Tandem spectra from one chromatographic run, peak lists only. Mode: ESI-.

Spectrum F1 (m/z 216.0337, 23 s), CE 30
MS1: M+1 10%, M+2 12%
> 50 %: 143.0073, 69.9770
10–50 %: 113.9672

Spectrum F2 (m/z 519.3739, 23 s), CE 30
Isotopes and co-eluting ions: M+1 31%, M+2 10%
> 50 %: 519.3745
10–50 %: 263.1327
≤ 10 %: 255.2332

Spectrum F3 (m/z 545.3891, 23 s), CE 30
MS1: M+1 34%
> 50 %: 545.3899
≤ 10 %: 519.3760, 281.2486, 263.1328

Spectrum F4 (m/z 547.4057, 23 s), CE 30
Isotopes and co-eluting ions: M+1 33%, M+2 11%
> 50 %: 547.4058
≤ 10 %: 291.1632, 263.1327

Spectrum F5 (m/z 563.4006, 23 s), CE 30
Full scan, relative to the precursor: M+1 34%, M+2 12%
> 50 %: 563.4001
≤ 10 %: 547.4064, 307.1582

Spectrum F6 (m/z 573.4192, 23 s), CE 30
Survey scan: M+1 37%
> 50 %: 573.4207
≤ 10 %: 563.4025, 291.1626, 263.1304

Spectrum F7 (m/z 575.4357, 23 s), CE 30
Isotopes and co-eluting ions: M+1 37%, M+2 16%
> 50 %: 575.4363
≤ 10 %: 291.1629

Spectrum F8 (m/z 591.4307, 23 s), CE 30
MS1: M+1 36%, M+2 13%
> 50 %: 591.4276
≤ 10 %: 335.1894, 307.1576

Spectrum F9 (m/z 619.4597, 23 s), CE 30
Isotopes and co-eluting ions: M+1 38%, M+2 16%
> 50 %: 619.4574
≤ 10 %: 617.4887, 591.4300, 335.1916

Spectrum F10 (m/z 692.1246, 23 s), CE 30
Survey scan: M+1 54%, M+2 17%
> 50 %: 692.1254
≤ 10 %: 648.1381, 635.4628, 548.4020

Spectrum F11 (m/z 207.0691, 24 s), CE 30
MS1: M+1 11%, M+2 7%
> 50 %: 79.9582
≤ 10 %: 127.1144, 80.9669

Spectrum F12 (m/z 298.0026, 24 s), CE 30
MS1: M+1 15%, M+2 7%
> 50 %: 218.0463
≤ 10 %: 159.0330

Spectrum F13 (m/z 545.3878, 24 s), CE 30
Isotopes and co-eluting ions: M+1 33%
> 50 %: 545.3893
≤ 10 %: 263.1312

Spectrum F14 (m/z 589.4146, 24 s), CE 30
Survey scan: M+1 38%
> 50 %: 589.4159
≤ 10 %: 573.4283, 307.1554

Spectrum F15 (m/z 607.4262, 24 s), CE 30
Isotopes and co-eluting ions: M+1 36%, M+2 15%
> 50 %: 607.4293
≤ 10 %: 351.1819

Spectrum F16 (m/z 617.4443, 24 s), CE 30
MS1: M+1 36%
> 50 %: 617.4464
≤ 10 %: 607.4280, 335.1853

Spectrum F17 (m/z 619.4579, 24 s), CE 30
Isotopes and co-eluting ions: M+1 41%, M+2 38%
> 50 %: 619.4583
≤ 10 %: 617.4487, 335.1910, 156.0668

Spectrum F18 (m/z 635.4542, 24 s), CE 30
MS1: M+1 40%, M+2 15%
> 50 %: 635.4562
≤ 10 %: 379.2146, 351.1848

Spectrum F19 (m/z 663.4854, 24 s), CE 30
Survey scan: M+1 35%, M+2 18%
> 50 %: 663.4864
≤ 10 %: 635.4619, 635.4278, 519.3796, 180.8913

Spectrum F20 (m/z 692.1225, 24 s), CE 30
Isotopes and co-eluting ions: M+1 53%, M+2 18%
> 50 %: 692.1237
≤ 10 %: 689.9261, 663.4929, 648.1369

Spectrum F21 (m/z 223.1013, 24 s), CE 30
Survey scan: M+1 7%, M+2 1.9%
> 50 %: 96.9613
≤ 10 %: 138.9721, 79.9577, 57.9787

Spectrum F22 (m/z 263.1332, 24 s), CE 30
> 50 %: 96.9592
10–50 %: 263.1319

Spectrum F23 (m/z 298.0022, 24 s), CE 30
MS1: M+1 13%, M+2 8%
> 50 %: 218.0464
≤ 10 %: 159.0309

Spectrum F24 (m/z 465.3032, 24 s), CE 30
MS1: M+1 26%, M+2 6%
> 50 %: 465.3018
≤ 10 %: 96.9597

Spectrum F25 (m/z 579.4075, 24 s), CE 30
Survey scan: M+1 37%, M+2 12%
> 50 %: 579.4081
≤ 10 %: 323.1703

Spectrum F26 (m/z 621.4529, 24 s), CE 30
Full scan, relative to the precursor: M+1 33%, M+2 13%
> 50 %: 621.4532
≤ 10 %: 579.4056, 337.1890

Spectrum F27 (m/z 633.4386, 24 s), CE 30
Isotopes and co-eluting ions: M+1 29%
> 50 %: 633.4402
≤ 10 %: 631.4157, 621.4612, 285.2053, 243.1965

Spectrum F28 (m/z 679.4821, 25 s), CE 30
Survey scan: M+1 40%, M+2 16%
> 50 %: 679.4854
≤ 10 %: 633.4390, 423.2455, 395.2121

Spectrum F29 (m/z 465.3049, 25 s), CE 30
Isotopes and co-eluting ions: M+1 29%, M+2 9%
> 50 %: 465.3036
≤ 10 %: 96.9602

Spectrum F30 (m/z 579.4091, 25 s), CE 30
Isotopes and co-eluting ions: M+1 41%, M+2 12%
> 50 %: 579.4093
≤ 10 %: 565.3968, 323.1671

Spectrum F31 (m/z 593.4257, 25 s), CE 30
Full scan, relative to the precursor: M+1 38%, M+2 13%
> 50 %: 593.4266
≤ 10 %: 579.4111, 337.1855, 309.1536

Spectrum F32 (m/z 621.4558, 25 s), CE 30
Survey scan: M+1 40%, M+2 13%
> 50 %: 621.4579
≤ 10 %: 593.4247, 337.1830

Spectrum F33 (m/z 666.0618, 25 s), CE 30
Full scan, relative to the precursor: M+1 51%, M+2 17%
> 50 %: 666.0624
≤ 10 %: 621.4543

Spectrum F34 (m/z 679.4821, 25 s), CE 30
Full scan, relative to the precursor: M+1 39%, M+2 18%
> 50 %: 679.4807
≤ 10 %: 677.3251, 666.0629, 423.2469

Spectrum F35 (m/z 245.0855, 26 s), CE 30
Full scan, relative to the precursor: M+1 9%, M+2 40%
> 50 %: 96.9608, 59.9722, 57.9769
10–50 %: 245.0849, 79.9575
≤ 10 %: 95.9497

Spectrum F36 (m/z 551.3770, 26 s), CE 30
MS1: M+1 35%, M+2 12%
> 50 %: 551.3785
≤ 10 %: 295.1373

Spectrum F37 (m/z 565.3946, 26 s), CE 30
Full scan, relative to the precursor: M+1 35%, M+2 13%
> 50 %: 565.3954
≤ 10 %: 309.1531

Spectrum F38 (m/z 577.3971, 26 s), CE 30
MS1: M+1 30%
> 50 %: 577.3972
10–50 %: 565.3862
≤ 10 %: 575.6104, 575.5480, 565.4742, 323.1629, 321.1543, 311.1800, 295.1432

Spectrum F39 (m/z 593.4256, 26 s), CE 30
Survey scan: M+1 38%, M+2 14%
> 50 %: 593.4271
≤ 10 %: 337.1831, 309.1555

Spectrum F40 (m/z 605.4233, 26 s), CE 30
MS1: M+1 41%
> 50 %: 605.4266
≤ 10 %: 593.4263, 323.1641, 265.1463

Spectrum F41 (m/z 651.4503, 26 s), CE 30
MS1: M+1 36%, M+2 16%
> 50 %: 651.4481
≤ 10 %: 649.3690, 605.4249, 395.2105

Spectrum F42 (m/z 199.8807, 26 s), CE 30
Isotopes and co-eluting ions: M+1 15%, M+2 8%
> 50 %: 141.9064
10–50 %: 97.9162, 57.9766
≤ 10 %: 135.9366

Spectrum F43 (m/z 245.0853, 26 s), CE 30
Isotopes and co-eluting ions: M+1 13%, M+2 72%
> 50 %: 96.9618, 59.9734, 57.9764
≤ 10 %: 79.9587

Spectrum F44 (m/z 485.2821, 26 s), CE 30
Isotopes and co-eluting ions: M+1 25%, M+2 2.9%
> 50 %: 485.2840

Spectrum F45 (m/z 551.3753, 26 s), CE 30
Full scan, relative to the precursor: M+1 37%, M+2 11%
> 50 %: 551.3774
≤ 10 %: 295.1393

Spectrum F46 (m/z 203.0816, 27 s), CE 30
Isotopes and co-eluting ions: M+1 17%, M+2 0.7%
> 50 %: 130.0277
10–50 %: 57.9753

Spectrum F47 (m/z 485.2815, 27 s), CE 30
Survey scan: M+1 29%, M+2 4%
> 50 %: 485.2821
≤ 10 %: 483.7381

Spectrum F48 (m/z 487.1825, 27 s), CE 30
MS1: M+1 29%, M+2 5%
> 50 %: 159.0550, 112.0401
10–50 %: 370.1408, 138.0576
≤ 10 %: 416.1801, 265.1173, 249.0841, 65.9987

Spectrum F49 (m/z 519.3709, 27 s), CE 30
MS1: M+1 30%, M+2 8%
> 50 %: 519.3721
≤ 10 %: 517.7286, 263.1313, 255.2305

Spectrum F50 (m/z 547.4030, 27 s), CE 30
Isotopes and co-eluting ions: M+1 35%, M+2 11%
> 50 %: 547.4014
≤ 10 %: 519.3862, 519.3650, 291.1613, 265.1467, 263.1310

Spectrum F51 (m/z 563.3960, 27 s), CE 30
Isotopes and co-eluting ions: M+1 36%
> 50 %: 563.3948
≤ 10 %: 547.4086, 307.1607

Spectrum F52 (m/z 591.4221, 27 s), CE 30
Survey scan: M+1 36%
> 50 %: 591.4224
≤ 10 %: 589.5476, 563.3956, 307.1560, 265.1451, 257.2103

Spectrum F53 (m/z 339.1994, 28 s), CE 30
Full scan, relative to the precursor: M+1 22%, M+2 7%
> 50 %: 339.1987
≤ 10 %: 183.0110

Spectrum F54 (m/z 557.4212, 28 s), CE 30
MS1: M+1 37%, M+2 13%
> 50 %: 557.4251
≤ 10 %: 555.6691, 529.3829, 301.1822, 273.1509

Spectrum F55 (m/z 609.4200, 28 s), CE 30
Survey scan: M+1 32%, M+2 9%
> 50 %: 609.4229
≤ 10 %: 557.4282, 325.1532

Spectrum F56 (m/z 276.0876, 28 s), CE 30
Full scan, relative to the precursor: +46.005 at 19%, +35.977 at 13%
> 50 %: 196.0685, 112.0403, 66.0002
10–50 %: 216.0727, 216.0593, 174.0583, 151.0797, 150.0590, 89.0226, 79.9556, 74.0013
≤ 10 %: 116.0521, 108.0543, 107.0511

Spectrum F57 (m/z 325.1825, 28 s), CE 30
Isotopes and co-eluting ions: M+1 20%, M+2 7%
> 50 %: 325.1813
≤ 10 %: 311.1680, 184.0183, 183.0114, 96.9590

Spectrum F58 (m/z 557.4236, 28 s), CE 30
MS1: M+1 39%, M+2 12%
> 50 %: 557.4235
≤ 10 %: 529.3840, 301.1850, 283.2603, 273.1519

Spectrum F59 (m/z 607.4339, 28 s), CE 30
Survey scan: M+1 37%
> 50 %: 607.4338
≤ 10 %: 605.5051, 557.4230, 351.1825, 323.1659, 281.1412

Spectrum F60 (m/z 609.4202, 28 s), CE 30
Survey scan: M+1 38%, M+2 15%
> 50 %: 609.4194
≤ 10 %: 607.4350, 353.1731, 325.1504

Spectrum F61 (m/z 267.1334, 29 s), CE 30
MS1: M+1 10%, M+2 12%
> 50 %: 98.9560, 96.9604

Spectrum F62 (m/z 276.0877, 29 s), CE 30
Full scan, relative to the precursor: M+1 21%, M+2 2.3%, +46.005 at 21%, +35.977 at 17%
> 50 %: 196.0696, 174.0582, 65.9980
10–50 %: 216.0706, 200.0306, 188.0717, 159.0319, 158.0565, 150.0553, 143.0326, 119.9911, 112.0400, 89.0261, 79.9589

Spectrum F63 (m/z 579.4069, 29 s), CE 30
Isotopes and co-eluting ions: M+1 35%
> 50 %: 579.4059
≤ 10 %: 323.1656

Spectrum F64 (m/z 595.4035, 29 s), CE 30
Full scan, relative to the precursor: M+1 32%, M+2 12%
> 50 %: 595.4077
≤ 10 %: 579.4034, 339.1541

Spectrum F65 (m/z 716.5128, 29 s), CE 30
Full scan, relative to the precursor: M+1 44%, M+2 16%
> 50 %: 716.5177
≤ 10 %: 460.2668

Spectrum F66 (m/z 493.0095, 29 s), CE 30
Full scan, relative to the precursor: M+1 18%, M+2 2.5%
> 50 %: 126.9057
10–50 %: 303.0979
≤ 10 %: 257.0554

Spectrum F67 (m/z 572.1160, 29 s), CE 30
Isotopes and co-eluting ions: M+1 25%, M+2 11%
> 50 %: 206.0116, 80.9652
10–50 %: 159.9704
≤ 10 %: 96.0081

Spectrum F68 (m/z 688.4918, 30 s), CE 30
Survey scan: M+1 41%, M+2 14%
> 50 %: 688.4999
≤ 10 %: 432.2398

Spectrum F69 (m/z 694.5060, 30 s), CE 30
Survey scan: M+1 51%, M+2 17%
> 50 %: 694.5082
≤ 10 %: 410.2347

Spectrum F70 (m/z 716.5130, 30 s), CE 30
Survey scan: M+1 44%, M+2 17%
> 50 %: 716.5174
≤ 10 %: 694.5115

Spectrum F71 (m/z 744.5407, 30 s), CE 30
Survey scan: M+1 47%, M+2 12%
> 50 %: 744.5468
≤ 10 %: 742.1848, 716.5172

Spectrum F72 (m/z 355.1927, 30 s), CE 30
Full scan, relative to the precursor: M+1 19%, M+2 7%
> 50 %: 355.1939
≤ 10 %: 183.0107

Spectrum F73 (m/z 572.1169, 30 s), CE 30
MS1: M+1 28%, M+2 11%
> 50 %: 206.0120, 80.9653
10–50 %: 159.9704
≤ 10 %: 96.0078

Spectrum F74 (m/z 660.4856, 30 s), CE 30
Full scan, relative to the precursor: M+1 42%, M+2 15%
> 50 %: 660.4885
≤ 10 %: 404.2455

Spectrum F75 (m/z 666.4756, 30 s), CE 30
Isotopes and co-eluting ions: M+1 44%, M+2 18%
> 50 %: 666.4792
≤ 10 %: 410.2369

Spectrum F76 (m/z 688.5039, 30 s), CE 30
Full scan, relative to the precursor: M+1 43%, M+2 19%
> 50 %: 688.5072
≤ 10 %: 666.4819

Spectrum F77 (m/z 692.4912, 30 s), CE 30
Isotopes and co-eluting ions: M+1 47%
> 50 %: 692.4948
≤ 10 %: 688.5134, 410.2318

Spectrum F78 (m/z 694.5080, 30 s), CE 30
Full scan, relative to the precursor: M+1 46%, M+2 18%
> 50 %: 694.5089
≤ 10 %: 692.4866, 410.2357

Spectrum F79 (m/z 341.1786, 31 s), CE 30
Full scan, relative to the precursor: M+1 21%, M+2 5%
> 50 %: 341.1793
≤ 10 %: 183.0117

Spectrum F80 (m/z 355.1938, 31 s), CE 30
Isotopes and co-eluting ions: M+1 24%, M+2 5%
> 50 %: 355.1951
≤ 10 %: 183.0114

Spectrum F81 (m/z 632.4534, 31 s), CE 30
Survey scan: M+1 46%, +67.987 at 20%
> 50 %: 632.4589
≤ 10 %: 348.1830, 302.2189, 301.2166, 156.0667

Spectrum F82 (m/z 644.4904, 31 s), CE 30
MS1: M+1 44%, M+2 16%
> 50 %: 644.4955
≤ 10 %: 388.2534

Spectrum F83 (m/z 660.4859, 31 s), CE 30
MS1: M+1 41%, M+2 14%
> 50 %: 660.4911
10–50 %: 644.5012
≤ 10 %: 404.2455

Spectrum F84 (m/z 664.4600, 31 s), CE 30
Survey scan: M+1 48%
> 50 %: 664.4650
≤ 10 %: 660.4877, 408.2261

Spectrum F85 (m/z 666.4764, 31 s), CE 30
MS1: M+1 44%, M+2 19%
> 50 %: 666.4803
≤ 10 %: 410.2378

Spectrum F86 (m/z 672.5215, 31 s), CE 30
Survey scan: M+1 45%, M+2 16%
> 50 %: 672.5269
≤ 10 %: 666.4830, 388.2515

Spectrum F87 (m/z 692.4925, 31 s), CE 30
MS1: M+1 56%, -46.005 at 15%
> 50 %: 692.4946
≤ 10 %: 672.5310, 410.2349

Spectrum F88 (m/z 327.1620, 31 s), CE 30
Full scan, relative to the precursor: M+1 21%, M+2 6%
> 50 %: 327.1643
10–50 %: 183.0110

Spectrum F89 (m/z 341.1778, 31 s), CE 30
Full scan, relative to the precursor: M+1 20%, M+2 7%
> 50 %: 341.1797
≤ 10 %: 183.0115

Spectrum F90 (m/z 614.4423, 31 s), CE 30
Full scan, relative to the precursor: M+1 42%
> 50 %: 614.4471
≤ 10 %: 358.2072, 341.1841, 330.1728

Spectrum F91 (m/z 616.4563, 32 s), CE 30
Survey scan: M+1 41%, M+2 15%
> 50 %: 616.4622
≤ 10 %: 360.2211

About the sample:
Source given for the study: Galaxea fascicularis, Clavularia inflata
Instrument: ABI Sciex 6600 TripleTOF
Sample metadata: method: HILIC, negative mode; time: 72 h; treatment: heat stress (33 °C); material: whole coral holobiont; chromatography: HILIC; ACQUITY UPLC BEH Amide (100 x 2.1mm,1.7um)
Title: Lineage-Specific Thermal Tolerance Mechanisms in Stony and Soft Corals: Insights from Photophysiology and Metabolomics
